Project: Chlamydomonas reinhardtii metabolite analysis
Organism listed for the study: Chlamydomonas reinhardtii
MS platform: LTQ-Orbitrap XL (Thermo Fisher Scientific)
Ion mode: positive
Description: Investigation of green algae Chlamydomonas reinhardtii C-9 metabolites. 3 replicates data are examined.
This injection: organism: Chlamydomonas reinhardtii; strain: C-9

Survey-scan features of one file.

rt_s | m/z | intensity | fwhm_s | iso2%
1849 | 547.9352 | 2.0e6 | 78 | -
1849 | 750.2349 | 1.8e6 | 19 | -
1849 | 562.3360 | 9.2e5 | 81 | -
1849 | 192.0618 | 2.5e5 | 46 | 13
1860 | 562.8374 | 7.5e5 | 81 | -
1863 | 171.0433 | 4.0e5 | 44 | -
1863 | 842.2772 | 3.7e5 | 16 | -
1863 | 432.6267 | 2.5e5 | 16 | -
1868 | 153.0328 | 2.2e6 | 16 | -
1868 | 152.0378 | 2.1e6 | 30 | -
1868 | 151.0376 | 3.2e5 | 22 | -
1874 | 411.4537 | 9.9e5 | 87 | -
1879 | 151.0352 | 1.6e7 | 36 | -
1879 | 411.2031 | 1.0e6 | 93 | -
1879 | 190.9793 | 4.0e5 | 36 | -
1879 | 192.9762 | 2.4e5 | 33 | -
1885 | 187.0563 | 2.5e5 | 20 | -
1905 | 831.2613 | 7.4e5 | 21 | -
1908 | 151.0352 | 5.4e6 | 21 | -
1923 | 174.1277 | 3.5e5 | 1066 | -
1929 | 195.0876 | 3.0e5 | 1020 | -
1952 | 1004.3302 | 2.1e6 | 19 | 13
1962 | 1084.2967 | 2.7e5 | 23 | 12
1978 | 558.5852 | 2.4e5 | 70 | -
1984 | 181.9882 | 4.4e5 | 35 | -
2009 | 167.0128 | 2.0e6 | 9 | -
2018 | 167.0127 | 4.8e6 | 13 | -
2021 | 171.9917 | 3.7e5 | 37 | -
2025 | 553.2610 | 1.4e6 | 52 | -
2025 | 415.1975 | 1.3e6 | 59 | -
2025 | 415.4481 | 1.2e6 | 49 | -
2025 | 570.3248 | 6.3e5 | 49 | -
2025 | 156.5925 | 3.6e5 | 43 | -
2031 | 255.9440 | 4.5e5 | 34 | -
2031 | 193.9736 | 2.9e5 | 47 | -
2034 | 185.0233 | 6.3e5 | 37 | -
2081 | 171.1492 | 8.9e5 | 430 | -
2081 | 1118.7228 | 3.4e5 | 25 | -
2081 | 185.0233 | 2.4e5 | 16 | -
2093 | 1343.8269 | 2.5e5 | 15 | -
2096 | 158.9613 | 1.1e6 | 157 | -
2096 | 1344.1134 | 3.7e5 | 15 | -
2096 | 1343.9700 | 2.9e5 | 21 | -
2096 | 1344.2562 | 2.7e5 | 18 | -
2103 | 415.1974 | 2.0e6 | 21 | -
2103 | 415.4481 | 1.8e6 | 19 | -
2103 | 571.3281 | 2.5e5 | 14 | -
2103 | 415.9495 | 2.2e5 | 18 | -
2105 | 350.1167 | 4.7e6 | 54 | 4
2105 | 380.0320 | 3.5e6 | 22 | 10
2105 | 540.9464 | 3.3e6 | 108 | -
2105 | 553.2610 | 2.9e6 | 22 | -
2105 | 379.0382 | 1.8e6 | 22 | -
2105 | 1080.5519 | 1.2e6 | 43 | -
2105 | 1080.8861 | 1.2e6 | 40 | -
2105 | 547.9352 | 1.0e6 | 40 | -
2105 | 1081.2199 | 7.7e5 | 37 | -
2105 | 411.2031 | 6.4e5 | 26 | -
2105 | 1115.0535 | 4.7e5 | 85 | -
2105 | 586.9692 | 3.0e5 | 149 | -
2105 | 368.1273 | 2.7e5 | 20 | -
2126 | 540.6122 | 3.7e6 | 106 | -
2126 | 1080.2177 | 6.1e5 | 67 | -
2126 | 551.3514 | 5.0e5 | 49 | -
2129 | 843.4540 | 2.4e5 | 60 | -
2135 | 541.6145 | 5.3e5 | 106 | -
2169 | 534.9366 | 5.4e5 | 150 | -
2289 | 1101.6961 | 1.1e7 | 9 | 26
2289 | 378.0350 | 1.6e6 | 36 | -
2289 | 1709.9695 | 1.3e6 | 9 | 58
2385 | 548.6090 | 2.3e5 | 48 | -
2416 | 378.0350 | 1.0e6 | 22 | -
2466 | 548.6024 | 3.7e5 | 63 | -
2466 | 1620.3240 | 2.9e5 | 104 | -
2475 | 1125.5426 | 2.8e5 | 27 | -
